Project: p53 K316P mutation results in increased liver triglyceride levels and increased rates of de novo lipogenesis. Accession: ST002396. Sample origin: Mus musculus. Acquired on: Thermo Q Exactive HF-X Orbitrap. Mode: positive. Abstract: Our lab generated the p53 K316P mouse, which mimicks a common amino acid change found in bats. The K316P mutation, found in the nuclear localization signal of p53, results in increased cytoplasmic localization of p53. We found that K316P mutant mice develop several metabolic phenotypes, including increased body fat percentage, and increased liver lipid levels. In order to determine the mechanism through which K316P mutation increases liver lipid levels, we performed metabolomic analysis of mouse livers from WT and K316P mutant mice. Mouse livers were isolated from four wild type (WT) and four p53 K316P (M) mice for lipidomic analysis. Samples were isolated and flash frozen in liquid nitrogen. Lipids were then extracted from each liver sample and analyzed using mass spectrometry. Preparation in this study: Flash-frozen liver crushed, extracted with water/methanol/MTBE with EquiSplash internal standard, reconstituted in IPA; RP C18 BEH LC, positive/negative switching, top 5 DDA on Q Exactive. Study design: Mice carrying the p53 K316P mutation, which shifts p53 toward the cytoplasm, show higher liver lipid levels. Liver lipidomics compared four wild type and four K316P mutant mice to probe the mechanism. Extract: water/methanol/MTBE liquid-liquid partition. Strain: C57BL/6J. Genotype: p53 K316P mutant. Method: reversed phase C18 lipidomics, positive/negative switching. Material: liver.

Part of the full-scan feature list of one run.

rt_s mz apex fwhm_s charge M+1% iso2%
945 1035.007 8.6e5 8 - - -
945 522.598 8.1e5 122 - - -
945 1141.049 7.9e5 7 - - -
945 891.819 7.4e5 19 - - -
945 864.801 6.7e5 62 - - -
945 927.742 6.1e5 41 - - -
945 310.311 5.9e5 113 - - -
945 630.619 5.5e5 68 - - -
946 782.570 2.7e6 159 - - -
946 561.562 2.7e6 7 1 33 -
946 860.845 2.7e6 10 1 60 -
946 886.861 2.2e6 8 1 59 -
946 1185.073 1.3e6 15 - - -
946 589.593 1.3e6 7 1 51 -
946 1107.028 1.2e6 8 1 92 -
946 831.744 8.7e5 7 1 75 -
946 1211.087 7.4e5 11 - - -
946 835.760 6.7e5 18 - - -
946 1505.271 6.1e5 11 - - -
947 673.650 4.0e6 7 1 49 -
947 834.829 2.8e6 8 1 61 -
947 662.718 2.2e6 5 - - -
947 1026.941 9.5e5 15 1 69 -
947 839.787 8.8e5 11 - - -
947 865.802 7.2e5 14 - - -
947 1124.827 6.2e5 106 - - -
949 645.619 1.1e7 11 1 45 -
949 240.232 3.7e6 113 1 20 -
949 970.921 3.5e6 8 1 64 -
949 671.635 3.5e6 7 1 51 -
949 1038.941 3.4e6 18 1 64 -
949 535.546 3.1e6 8 1 39 -
949 901.860 2.8e6 10 1 47 -
949 643.603 2.2e6 11 - - -
949 1878.032 1.3e6 9 1 131 93
949 563.577 1.3e6 9 - - -
949 1877.535 1.2e6 9 1 120 -
949 1876.530 5.8e5 8 - - -
950 591.572 2.0e7 10 1 43 -
950 918.887 1.6e7 10 1 67 23
